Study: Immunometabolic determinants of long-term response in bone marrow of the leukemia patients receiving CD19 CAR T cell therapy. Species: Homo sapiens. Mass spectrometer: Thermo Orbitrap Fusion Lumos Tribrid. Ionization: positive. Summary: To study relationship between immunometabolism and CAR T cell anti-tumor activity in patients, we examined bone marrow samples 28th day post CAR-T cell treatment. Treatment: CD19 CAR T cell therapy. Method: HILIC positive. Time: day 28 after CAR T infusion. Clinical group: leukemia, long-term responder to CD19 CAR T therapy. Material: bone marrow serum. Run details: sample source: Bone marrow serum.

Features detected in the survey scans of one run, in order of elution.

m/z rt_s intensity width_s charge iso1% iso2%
122.0964 878 5.9e5 4 - - -
74.0964 878 1.2e6 3 - - -
104.1070 878 9.5e5 7 - - -
186.9951 878 2.8e5 12 - - -
114.0913 879 6.8e5 7 1 8 -
74.0964 881 1.2e6 11 - - -
83.0603 881 1.1e6 16 - - -
104.1069 881 8.1e5 4 - - -
114.0913 883 5.7e5 3 - - -
136.0618 884 2.1e5 304 - - -
83.0603 887 1.1e6 2 - - -
124.0869 889 9.7e5 5 - - -
203.0620 889 3.0e5 94 - - -
92.0369 889 1.8e5 116 - - -
114.0913 890 6.2e5 9 - - -
95.0855 890 2.1e5 116 - - -
253.1046 892 5.3e5 129 - - -
238.1438 892 2.9e5 90 - - -
74.0964 892 1.1e6 3 - - -
380.1677 892 4.1e5 96 - - -
532.2513 894 1.6e6 116 - - -
126.1365 894 6.2e5 6 - - -
280.1365 894 4.7e5 105 - - -
445.1773 894 4.3e5 92 - - -
121.0648 894 2.9e5 87 - - -
202.2166 894 2.5e5 204 - - -
427.1668 894 2.3e5 78 - - -
266.1385 894 9.7e5 91 - - -
226.1803 894 8.7e5 94 - - -
244.1908 894 4.8e5 93 - - -
220.1333 894 3.7e5 132 - - -
279.1421 894 3.4e5 98 - - -
400.2540 894 3.2e5 66 - - -
83.0604 895 1.3e6 9 - - -
148.0968 895 2.1e5 59 - - -
156.1131 896 3.1e5 153 - - -
210.9931 897 1.7e6 55 - - -
288.2535 897 1.1e6 91 - - -
294.1338 897 1.0e6 107 - - -
228.1959 897 9.4e5 116 - - -
229.0038 897 7.4e5 53 - - -
114.0913 897 6.1e5 6 - - -
194.1175 897 4.6e5 52 - - -
112.0757 897 3.8e5 80 - - -
209.1536 897 3.3e5 121 - - -
118.0651 897 2.8e5 90 - - -
248.1282 897 2.7e5 45 - - -
149.0961 897 1.0e6 123 - - -
122.0964 897 9.0e5 19 - - -
222.1126 897 3.0e5 73 - - -
399.2505 898 1.4e6 107 - - -
377.1663 899 8.2e5 93 - - -
